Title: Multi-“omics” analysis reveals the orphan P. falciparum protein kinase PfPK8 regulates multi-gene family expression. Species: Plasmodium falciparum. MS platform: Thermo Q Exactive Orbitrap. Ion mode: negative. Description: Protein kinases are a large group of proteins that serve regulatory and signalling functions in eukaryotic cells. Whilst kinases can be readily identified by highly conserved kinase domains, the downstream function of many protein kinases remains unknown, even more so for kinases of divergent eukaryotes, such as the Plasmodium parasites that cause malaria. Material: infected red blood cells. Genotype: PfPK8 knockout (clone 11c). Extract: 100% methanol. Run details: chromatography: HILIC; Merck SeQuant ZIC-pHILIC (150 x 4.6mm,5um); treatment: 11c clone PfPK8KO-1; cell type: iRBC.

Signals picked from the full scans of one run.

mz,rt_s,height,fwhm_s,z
116.960,365,5.7e4,33,-
190.583,368,5.9e4,23,-
613.389,371,6.5e4,42,1
136.040,373,8.5e4,41,-
190.054,374,6.2e4,18,-
700.501,375,6.1e4,28,-
824.591,375,5.4e4,16,-
354.053,376,1.3e5,34,-
112.978,377,2.0e5,14,-
353.049,379,5.8e5,38,-
832.605,379,6.0e4,35,-
834.512,383,5.9e4,7,-
834.524,387,8.1e4,6,-
1011.763,391,8.1e4,56,-
312.266,392,8.9e4,32,1
887.564,392,7.2e4,83,-
778.576,392,6.7e4,7,-
719.534,393,8.1e4,89,-
758.572,394,6.3e4,54,-
731.543,404,1.5e5,101,-
332.147,405,8.7e4,68,-
813.548,405,5.4e4,71,-
769.559,406,8.7e4,84,-
703.512,408,7.5e4,118,-
130.051,409,7.9e4,80,-
416.187,410,1.6e5,69,-
886.553,410,6.7e4,36,-
809.514,410,5.4e4,6,-
103.015,412,5.6e4,81,-
185.112,413,1.3e5,151,-
838.555,413,6.5e4,73,-
718.531,414,3.5e5,111,-
911.566,414,8.7e4,79,-
883.535,414,5.4e4,37,1
217.083,415,5.8e4,56,-
112.993,417,1.9e5,7,-
690.506,418,8.7e4,73,-
732.548,419,5.6e4,8,-
193.072,423,5.7e4,28,-
730.539,424,3.0e5,120,-
112.994,424,1.8e5,12,-
116.929,424,5.5e4,10,-
177.092,426,3.2e5,500,-
834.517,429,1.1e5,52,-
108.996,429,6.0e4,7,-
808.507,430,6.6e4,34,-
119.050,431,5.8e4,102,-
837.542,433,1.5e5,68,-
833.517,433,8.8e4,55,-
728.527,433,6.7e4,4,-
865.572,434,2.3e5,82,-
784.514,434,2.0e5,66,-
859.534,434,1.9e5,67,1
95.954,434,7.8e4,76,-
193.123,434,7.2e4,35,-
746.562,436,2.4e5,96,-
112.978,436,2.4e5,10,-
393.263,436,7.0e4,10,-
379.753,437,6.6e4,27,-
728.522,437,6.3e4,24,-
393.769,438,3.3e5,72,2
785.518,438,1.2e5,61,-
836.538,439,3.5e5,75,-
392.761,439,1.1e5,57,-
87.618,439,8.4e4,70,-
849.550,439,5.9e4,10,-
760.514,439,3.8e5,63,1
758.499,439,5.4e4,21,1
98.967,440,5.5e4,14,-
145.051,441,6.0e4,24,-
528.268,442,1.0e5,15,1
213.186,443,8.8e4,63,-
112.974,447,1.3e5,7,-
237.092,450,8.2e4,24,-
103.999,451,5.5e4,41,-
221.155,453,1.1e5,33,-
673.481,454,1.5e5,54,1
325.184,454,1.3e5,51,-
227.211,454,8.0e4,35,-
901.703,454,5.8e4,24,1
248.080,455,8.8e4,29,2
164.072,455,5.7e4,49,-
847.657,456,3.2e5,19,-
135.945,456,1.2e5,37,-
222.086,456,9.2e4,31,-
701.510,456,9.1e4,81,-
861.673,456,7.9e4,19,1
158.127,456,5.4e4,19,-
871.656,457,2.1e5,20,1
297.244,457,9.6e4,37,-
144.111,457,7.0e4,13,-
435.227,457,6.9e4,24,-
462.247,457,6.7e4,26,-
255.205,457,5.7e4,10,-
255.255,457,5.5e4,7,-
399.250,458,5.1e5,46,1
171.139,458,2.8e5,61,1
152.018,458,1.6e5,50,-
227.178,458,1.0e5,15,-
726.581,458,7.2e4,12,-
120.067,458,6.9e4,27,-
887.687,458,5.6e4,12,-
107.997,458,5.5e4,16,-
271.228,458,5.4e4,17,-
297.153,458,5.4e4,19,-
299.150,458,5.4e4,14,-
289.130,458,5.4e4,9,-
157.123,459,5.3e5,85,-
221.082,459,5.2e5,36,-
229.208,459,8.4e4,32,-
255.262,459,8.1e4,18,-
277.145,459,7.9e4,38,-
205.867,459,7.0e4,11,-
269.212,459,6.7e4,40,-
280.236,459,5.7e4,16,-
215.165,459,5.5e4,19,-
153.092,460,7.9e4,20,-
94.980,460,1.4e5,171,-
182.989,460,8.6e4,20,-
265.148,460,7.1e4,40,-
110.025,460,6.6e4,14,-
207.012,460,5.5e4,16,-
127.051,462,2.0e5,13,-
112.979,462,1.8e5,19,-
311.169,462,1.5e5,43,-
845.641,462,1.5e5,15,-
311.235,462,1.3e5,26,-
197.082,462,1.3e5,9,-
793.613,462,1.2e5,12,-
310.202,462,1.1e5,9,-
241.072,462,1.1e5,20,-
255.124,462,1.0e5,16,-
367.224,462,1.0e5,37,-
227.226,462,9.9e4,15,-
475.306,462,9.4e4,6,-
167.071,462,9.3e4,13,-
203.869,462,7.3e4,29,-
129.019,462,7.3e4,42,-
255.196,462,6.6e4,8,-
136.999,462,6.3e4,35,-
461.250,462,6.2e4,11,-
137.941,462,6.0e4,7,-
239.092,462,5.8e4,14,-
241.181,462,5.8e4,5,-
154.087,463,4.2e5,14,1
791.595,463,4.1e5,8,1
777.577,463,2.4e5,7,1
421.211,463,2.0e5,5,1
448.230,463,1.8e5,6,-
747.569,463,1.3e5,11,1
257.139,463,1.3e5,11,-
848.663,463,1.1e5,8,-
642.484,463,1.1e5,5,1
327.253,463,8.6e4,4,-
185.155,463,8.2e4,36,-
450.260,463,8.0e4,9,-
819.626,463,7.7e4,10,-
502.327,463,7.1e4,6,-
394.772,463,6.8e4,7,-
199.134,463,6.7e4,5,-
97.029,463,6.3e4,19,-
215.056,463,6.2e4,9,-
273.207,463,6.0e4,8,-
91.022,464,4.3e5,10,-
735.530,464,3.6e5,7,1
749.545,464,3.3e5,7,1
761.546,464,3.1e5,7,1
616.469,464,2.4e5,6,1
185.119,464,1.6e5,9,-
155.108,464,1.2e5,12,-
149.061,464,1.1e5,9,-
257.239,464,9.7e4,41,-
200.174,464,9.3e4,48,-
100.040,464,7.7e4,28,-
211.134,464,7.7e4,11,-
201.150,464,6.8e4,4,-
187.098,464,2.8e5,11,-
225.114,464,1.6e5,6,-
239.140,464,1.3e5,16,-
110.008,464,1.2e5,72,-
155.072,464,1.1e5,36,-
273.135,464,1.1e5,11,-
271.119,464,1.0e5,20,-
259.119,464,8.4e4,11,-
611.403,465,5.6e5,5,1
245.103,465,4.4e5,5,-
173.082,465,3.9e5,11,-
242.176,465,3.7e5,7,-
112.978,465,2.8e5,5,-
156.116,465,2.7e5,5,-
241.108,465,2.2e5,8,-
474.262,465,2.0e5,6,1
227.129,465,2.0e5,9,-
217.108,465,1.9e5,9,-
169.087,465,1.8e5,9,-
228.161,465,1.7e5,9,-
187.134,465,1.6e5,9,-
260.129,465,1.6e5,5,-
211.145,465,1.5e5,18,-
243.124,465,1.4e5,9,-
